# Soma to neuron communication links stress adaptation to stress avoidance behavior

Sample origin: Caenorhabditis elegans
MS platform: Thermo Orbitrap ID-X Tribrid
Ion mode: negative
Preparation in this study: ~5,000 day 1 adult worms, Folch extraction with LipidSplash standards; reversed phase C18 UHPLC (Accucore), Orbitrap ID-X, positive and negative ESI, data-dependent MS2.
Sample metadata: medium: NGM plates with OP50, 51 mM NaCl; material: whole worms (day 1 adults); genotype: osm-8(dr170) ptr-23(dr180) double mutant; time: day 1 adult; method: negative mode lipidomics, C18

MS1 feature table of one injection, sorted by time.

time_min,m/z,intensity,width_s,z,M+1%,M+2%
9.43,571.3120,5.2e4,14,-,-,-
9.43,439.3425,4.5e4,23,-,-,-
9.45,693.4731,2.5e5,11,1,50,-
9.45,834.5282,1.1e5,6,-,-,-
9.45,381.3008,5.0e4,40,-,-,-
9.48,485.4572,2.6e5,9,1,26,-
9.48,724.4917,1.6e5,11,1,53,-
9.48,697.4808,1.3e5,9,-,-,-
9.48,485.3481,4.8e4,12,-,-,-
9.48,415.3061,4.3e4,44,-,-,-
9.50,659.4662,1.1e5,9,-,-,-
9.50,599.4461,8.6e4,6,-,-,-
9.50,425.2905,6.1e4,444,-,-,-
9.50,605.3178,5.4e4,59,-,-,-
9.50,467.3374,5.4e4,41,-,-,-
9.53,850.5591,2.2e5,12,-,-,-
9.53,810.5280,1.1e5,9,-,-,-
9.53,311.2591,1.0e5,307,-,-,-
9.53,774.5071,6.5e4,6,-,-,-
9.53,471.2960,6.2e4,377,-,-,-
9.53,383.3163,5.9e4,87,-,-,-
9.53,563.3072,5.3e4,43,-,-,-
9.53,399.3112,5.1e4,26,-,-,-
9.53,499.3273,4.3e4,17,-,-,-
9.53,367.2123,4.3e4,17,-,-,-
9.56,946.5776,2.6e5,24,1,62,25
9.56,791.4861,6.6e4,8,-,-,-
9.56,740.5231,6.4e4,11,-,-,-
9.56,409.3320,5.7e4,256,-,-,-
9.56,573.3279,5.0e4,79,-,-,-
9.56,477.3065,4.5e4,30,-,-,-
9.58,648.4606,1.8e5,9,-,-,-
9.58,366.3374,1.3e5,6,-,-,-
9.58,442.3899,7.2e4,6,-,-,-
9.58,411.3112,6.9e4,332,-,-,-
9.58,867.5499,6.6e4,23,-,-,-
9.58,273.9785,5.1e4,21,-,-,-
9.58,784.5122,4.9e4,6,-,-,-
9.58,448.2267,4.4e4,70,-,-,-
9.61,772.5128,2.8e5,9,1,31,-
9.61,476.2579,5.5e4,50,-,-,-
9.61,289.9926,5.3e4,50,-,-,-
9.61,577.3229,4.7e4,9,-,-,-
9.61,411.2749,4.7e4,30,-,-,-
9.61,520.2843,4.2e4,32,-,-,-
9.63,381.3735,8.9e4,62,-,-,-
9.63,734.4970,7.0e4,6,-,-,-
9.63,531.2445,6.3e4,222,-,-,-
9.63,474.2423,4.2e4,38,-,-,-
9.66,761.5806,2.2e5,9,1,40,-
9.66,685.4807,1.1e5,9,-,-,-
9.68,792.5178,3.1e5,8,1,45,18
9.68,760.5125,1.1e5,11,-,-,-
9.68,402.2211,5.4e4,49,-,-,-
9.68,455.3011,5.0e4,248,-,-,-
9.68,411.2384,4.6e4,46,-,-,-
9.68,295.1550,4.3e4,24,-,-,-
9.68,289.9982,4.2e4,24,-,-,-
9.71,739.5395,3.3e5,9,-,-,-
9.71,822.5488,6.8e4,8,-,-,-
9.71,788.5437,4.9e4,11,-,-,-
9.71,479.2495,4.8e4,73,-,-,-
9.73,934.5778,1.3e5,11,1,54,-
9.73,461.2026,1.2e5,484,-,-,-
9.73,884.5620,1.2e5,11,-,-,-
9.73,545.3329,4.9e4,46,-,-,-
9.76,405.1763,1.5e5,892,-,-,-
9.76,536.2792,4.2e4,17,-,-,-
9.78,735.4964,1.3e5,9,-,-,-
9.78,806.5337,8.0e4,8,-,-,-
9.78,577.2865,4.9e4,30,-,-,-
9.78,284.1220,4.6e4,29,-,-,-
9.78,461.3117,4.2e4,20,-,-,-
9.81,878.5904,1.7e5,12,1,57,-
9.81,752.5230,7.6e4,6,-,-,-
9.81,334.1587,6.1e4,61,-,-,-
9.81,589.2862,4.6e4,32,-,-,-
9.83,674.4761,3.0e5,9,1,44,-
9.83,922.5779,1.6e5,18,1,52,-
9.83,755.4860,5.6e4,9,-,-,-
9.86,747.4965,2.9e5,9,1,55,-
9.86,772.5125,2.4e5,9,1,43,-
9.86,742.5375,9.7e4,8,-,-,-
9.88,700.3235,1.2e5,15,-,-,-
9.88,876.5753,4.8e4,8,-,-,-
9.88,483.3688,4.8e4,23,-,-,-
9.91,972.5933,1.8e5,12,1,61,-
9.91,311.1136,5.6e4,70,-,-,-
9.91,549.2550,4.4e4,17,-,-,-
9.94,739.4787,1.7e5,9,1,50,-
9.94,897.5472,1.0e5,8,-,-,-
9.94,346.1585,5.9e4,140,-,-,-
9.94,577.3230,4.4e4,17,-,-,-
9.96,365.2671,7.1e4,61,-,-,-
9.99,686.4758,2.0e5,9,1,38,-
9.99,788.5230,1.1e5,8,-,-,-
9.99,796.5490,5.8e4,12,-,-,-
9.99,499.3272,4.2e4,9,-,-,-
10.01,810.5281,1.4e5,9,1,57,-
10.01,750.5064,7.4e4,15,-,-,-
